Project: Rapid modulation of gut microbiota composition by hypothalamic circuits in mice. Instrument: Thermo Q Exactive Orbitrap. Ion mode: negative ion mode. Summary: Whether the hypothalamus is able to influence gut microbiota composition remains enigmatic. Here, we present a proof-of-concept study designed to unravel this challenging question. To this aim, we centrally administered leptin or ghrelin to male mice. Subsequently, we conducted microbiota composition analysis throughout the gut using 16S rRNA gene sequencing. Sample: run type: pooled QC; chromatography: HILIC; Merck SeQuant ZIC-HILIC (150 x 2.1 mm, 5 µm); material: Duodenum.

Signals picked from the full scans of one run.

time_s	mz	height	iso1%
1700	316.8741	2.5e4	-
1700	173.0472	2.4e4	-
1704	172.8688	1.9e5	-
1704	399.2753	8.6e4	-
1704	217.9921	4.4e4	-
1704	134.0189	4.1e4	-
1704	119.9501	4.0e4	-
1704	159.0322	2.8e4	-
1704	204.9325	2.8e4	-
1707	262.8828	1.1e5	-
1707	112.9909	8.8e4	-
1707	146.9728	7.4e4	-
1707	92.0106	6.6e4	-
1707	222.8302	3.8e4	-
1707	123.9033	3.1e4	-
1710	238.8585	5.6e4	-
1710	282.8409	4.0e4	-
1710	94.0121	3.9e4	-
1710	112.0166	3.5e4	-
1710	246.9270	3.5e4	-
1713	182.9822	3.6e5	-
1713	91.0272	2.5e5	-
1713	249.9219	6.2e4	-
1713	188.9501	4.9e4	-
1713	155.0474	4.0e4	-
1713	165.9069	3.8e4	-
1713	195.8771	3.5e4	-
1716	182.9976	2.7e5	-
1716	90.9954	1.2e5	-
1716	305.8760	8.1e4	-
1716	232.9317	7.1e4	-
1716	417.8727	6.5e4	-
1716	194.0830	3.6e4	-
1716	297.9850	2.9e4	-
1716	365.8321	2.3e4	-
1720	240.9108	1.6e5	-
1720	189.8499	6.0e4	-
1720	146.9610	6.0e4	-
1720	220.9271	4.6e4	-
1720	161.0115	2.8e4	-
1723	147.9713	3.7e4	-
1723	232.0463	3.1e4	-
1723	140.9817	2.8e4	-
1726	183.0050	1.1e5	-
1726	112.9829	6.6e4	-
1726	178.9213	5.8e4	-
1729	157.0128	7.8e4	-
1729	188.8664	3.4e4	-
1732	149.0479	1.3e5	-
1732	181.9006	5.7e4	-
1736	182.8976	1.2e5	-
1736	137.0004	4.2e4	-
1736	163.0161	4.1e4	-
1736	224.8275	3.2e4	-
1736	403.3067	3.1e4	-
1736	249.9422	2.6e4	-
1739	152.9970	3.0e4	-
1742	219.8459	9.4e4	-
1742	91.0173	8.2e4	-
1742	215.8766	5.8e4	-
1742	162.8473	4.8e4	-
1742	119.9499	4.6e4	-
1742	115.0413	4.4e4	-
1742	280.8541	3.8e4	-
1742	348.8691	3.1e4	-
1742	126.9302	2.7e4	-
1745	126.8822	1.3e5	-
1745	332.8950	1.1e5	-
1745	279.2327	9.7e4	-
1745	187.8537	8.7e4	-
1745	160.8361	5.5e4	-
1745	162.8330	5.4e4	-
1745	237.9503	3.6e4	-
1745	115.0161	3.3e4	-
1745	232.0462	2.8e4	-
1745	157.9717	2.6e4	-
1748	303.2328	1.1e5	-
1748	258.8187	8.3e4	-
1748	174.8659	4.4e4	-
1748	417.8727	4.0e4	-
1748	245.8194	3.5e4	-
1748	307.8730	3.4e4	-
1748	209.0670	2.9e4	-
1752	182.9814	3.6e5	-
1752	166.8339	2.3e5	-
1752	193.8548	9.6e4	-
1752	182.9759	6.4e4	-
1752	92.0351	3.9e4	-
1755	112.9910	8.7e4	-
1755	221.8427	8.2e4	-
1755	146.9730	7.1e4	-
1755	253.8266	6.8e4	-
1755	91.9908	5.8e4	-
1755	192.8562	3.9e4	-
1755	299.9187	3.8e4	-
1755	171.8326	2.5e4	-
1758	130.0522	3.1e4	-
1758	121.9526	3.1e4	-
1758	202.9296	2.9e4	-
1761	90.9856	3.1e4	-
